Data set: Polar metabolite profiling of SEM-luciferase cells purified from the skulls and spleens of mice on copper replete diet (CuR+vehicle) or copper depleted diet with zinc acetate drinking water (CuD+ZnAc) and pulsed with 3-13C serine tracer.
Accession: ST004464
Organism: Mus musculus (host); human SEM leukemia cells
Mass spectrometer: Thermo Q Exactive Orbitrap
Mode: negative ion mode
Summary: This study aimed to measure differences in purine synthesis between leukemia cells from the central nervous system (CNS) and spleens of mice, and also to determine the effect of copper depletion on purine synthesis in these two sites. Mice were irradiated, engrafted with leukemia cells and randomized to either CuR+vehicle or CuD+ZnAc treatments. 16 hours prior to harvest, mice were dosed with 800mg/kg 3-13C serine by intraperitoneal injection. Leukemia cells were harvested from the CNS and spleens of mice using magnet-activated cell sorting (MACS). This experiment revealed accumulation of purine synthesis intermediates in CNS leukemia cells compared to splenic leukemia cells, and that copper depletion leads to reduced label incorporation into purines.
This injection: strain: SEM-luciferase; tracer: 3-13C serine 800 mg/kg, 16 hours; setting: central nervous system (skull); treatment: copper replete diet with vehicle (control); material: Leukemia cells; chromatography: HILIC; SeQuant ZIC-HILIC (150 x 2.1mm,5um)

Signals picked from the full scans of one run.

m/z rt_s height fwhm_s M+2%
161.010 795 6.9e5 75 -
197.978 795 3.0e5 25 -
365.038 795 2.2e5 26 -
154.004 795 1.7e5 34 -
232.925 795 1.5e5 43 -
191.029 795 1.3e5 13 -
433.064 795 1.3e5 109 -
313.879 795 1.1e5 45 -
373.024 796 1.1e5 14 -
367.054 797 6.2e5 40 -
292.979 797 1.4e5 16 -
295.886 799 7.6e5 52 66
128.007 799 3.7e5 20 -
151.982 799 1.4e5 16 -
162.961 799 1.3e5 42 -
153.992 799 1.3e5 11 -
123.015 799 1.1e5 36 -
233.945 799 1.1e5 18 -
158.935 799 1.1e5 36 -
231.948 800 3.1e5 20 -
370.957 800 1.4e5 27 -
226.997 802 3.2e5 30 -
174.018 802 2.5e5 102 -
288.951 802 1.9e5 36 -
122.968 802 1.1e5 22 -
254.016 803 4.4e5 35 -
125.900 803 3.5e5 8 -
127.898 803 1.5e5 163 -
229.036 803 1.2e5 7 -
162.894 803 1.1e5 35 -
123.999 804 3.0e6 14 -
80.965 804 1.9e6 11 -
129.031 804 4.8e5 79 -
236.006 804 1.2e5 32 -
226.000 804 1.1e5 18 -
217.072 804 1.1e5 41 -
88.988 806 1.6e6 104 -
419.048 807 5.7e5 19 -
197.997 807 2.9e5 23 -
390.983 807 1.8e5 39 -
319.032 808 3.5e5 28 -
178.999 810 1.6e5 20 -
257.031 811 4.1e5 23 -
373.043 811 2.4e5 26 -
323.147 811 2.3e5 19 -
91.030 811 1.3e5 146 -
291.026 811 1.3e5 22 -
516.949 811 1.2e5 16 -
171.988 811 1.1e5 84 -
135.030 813 4.3e6 12 -
123.999 813 3.1e6 21 -
96.970 813 2.7e6 28 -
337.043 813 2.0e6 14 -
209.010 813 2.1e5 24 -
715.946 813 1.8e5 20 -
707.083 813 1.5e5 15 -
219.052 813 1.4e5 19 -
425.040 813 1.3e5 16 -
386.010 813 1.3e5 22 -
570.999 813 1.2e5 16 -
137.533 814 4.4e5 13 -
125.900 814 2.4e5 15 -
319.911 814 1.6e5 9 -
136.054 814 1.3e5 68 -
155.036 814 1.2e5 141 -
418.031 815 1.3e6 13 -
479.070 815 2.8e5 28 -
213.065 815 2.1e5 10 -
150.523 815 1.9e5 14 -
328.049 815 1.6e5 15 -
239.021 815 1.3e5 24 -
146.046 816 1.9e6 19 -
172.062 816 1.5e6 13 -
641.136 816 1.2e6 9 -
128.528 816 9.1e5 13 -
358.020 816 3.6e5 16 -
440.011 816 3.3e5 19 -
761.091 816 1.5e5 8 -
783.072 816 1.5e5 12 -
201.078 816 1.4e5 70 -
646.257 816 1.2e5 7 -
167.036 816 1.2e5 23 -
342.046 817 3.7e6 16 3
663.118 817 1.2e6 13 11
275.042 817 1.2e6 19 -
284.042 817 1.0e6 13 -
196.062 817 6.6e5 14 -
424.038 817 6.4e5 14 -
502.015 817 2.8e5 12 -
197.996 817 2.2e5 16 -
533.080 817 2.2e5 16 -
716.039 817 2.1e5 9 -
423.042 817 1.9e5 12 -
198.041 817 1.9e5 16 -
80.017 817 1.8e5 13 -
447.943 817 1.4e5 10 -
504.082 817 1.4e5 10 -
346.059 817 1.3e5 17 -
110.025 818 3.1e6 15 -
320.083 818 7.2e5 12 -
290.025 818 5.2e5 17 -
227.021 818 4.5e5 16 -
685.102 818 4.3e5 14 -
302.071 818 2.3e5 8 -
154.051 818 2.1e5 33 -
679.092 818 1.1e5 10 -
145.099 820 2.1e6 6 -
197.010 820 4.0e5 19 -
258.063 820 1.8e5 16 -
166.023 820 1.3e5 206 -
380.031 820 1.3e5 10 -
213.006 820 1.2e5 10 -
217.072 820 1.2e5 79 -
320.048 821 3.1e5 8 -
273.062 821 1.7e5 14 -
111.009 822 2.8e6 72 -
364.028 822 4.7e5 21 -
435.080 822 4.5e5 49 -
331.032 822 3.8e5 99 -
245.031 822 3.0e5 22 -
321.048 823 2.3e5 34 -
175.017 823 1.9e5 15 -
291.073 823 1.4e5 17 -
214.073 823 1.3e5 17 -
199.025 823 1.2e5 40 -
112.988 824 6.2e5 7 -
146.102 825 2.6e5 17 -
461.994 825 1.2e5 10 -
125.901 826 2.7e5 9 -
203.057 828 2.1e5 98 -
185.091 828 1.4e5 25 -
145.099 829 3.5e6 17 -
153.113 829 2.5e5 20 -
382.967 830 1.7e5 41 -
228.994 830 1.6e5 81 -
210.973 831 2.9e5 94 -
135.030 832 4.2e6 24 -
123.999 832 2.6e6 8 -
273.026 832 4.8e5 29 -
125.900 832 2.4e5 8 -
197.997 832 2.3e5 22 -
130.088 832 1.2e5 83 -
123.015 832 1.1e5 34 -
197.978 833 2.6e5 42 -
313.187 833 1.2e5 15 -
287.042 833 1.1e5 26 -
259.010 836 2.5e5 15 -
271.010 836 1.4e5 51 -
238.978 836 1.1e5 133 -
317.017 837 1.4e5 30 -
112.988 838 5.7e5 6 -
124.008 838 1.8e5 23 -
170.996 838 1.7e5 37 -
125.901 839 3.1e5 28 -
285.026 839 2.6e5 22 -
349.032 839 1.6e5 18 -
563.951 839 1.3e5 28 -
197.996 840 1.9e5 28 -
349.043 843 1.8e5 16 -
101.025 844 3.3e6 23 -
319.014 844 1.2e5 29 -
80.965 845 1.6e6 19 -
112.988 845 6.3e5 8 -
126.056 845 2.3e5 93 -
123.999 846 2.4e6 13 -
155.000 846 1.0e6 56 -
333.048 846 4.5e5 28 -
154.003 846 1.3e5 19 -
154.051 852 1.5e5 20 -
127.004 853 1.5e6 33 -
112.988 853 5.6e5 9 -
431.049 853 2.0e5 26 -
293.054 853 1.1e5 29 -
541.069 855 1.5e5 23 -
131.083 858 2.4e6 22 -
195.087 858 7.7e5 23 -
226.997 858 3.9e5 91 -
178.060 858 2.6e5 28 -
156.078 858 2.6e5 23 -
205.095 858 1.2e5 20 -
154.063 858 1.1e5 77 -
442.934 859 4.2e5 24 -
235.080 859 2.2e5 24 -
293.064 859 1.2e5 24 -
369.200 860 2.4e5 20 -
153.991 860 1.5e5 46 -
315.037 860 1.1e5 39 -
183.113 861 1.9e6 23 -
505.979 861 5.5e5 12 -
123.999 863 2.4e6 26 -
116.929 863 1.7e6 12 -
138.094 863 2.8e5 21 -
197.979 863 2.3e5 76 -
274.951 863 2.0e5 69 -
136.892 863 2.0e5 61 -
129.020 864 4.3e6 9 -
135.030 864 4.1e6 37 -
168.013 864 3.0e6 71 -
252.487 864 3.2e5 16 -
174.102 864 1.6e5 22 -
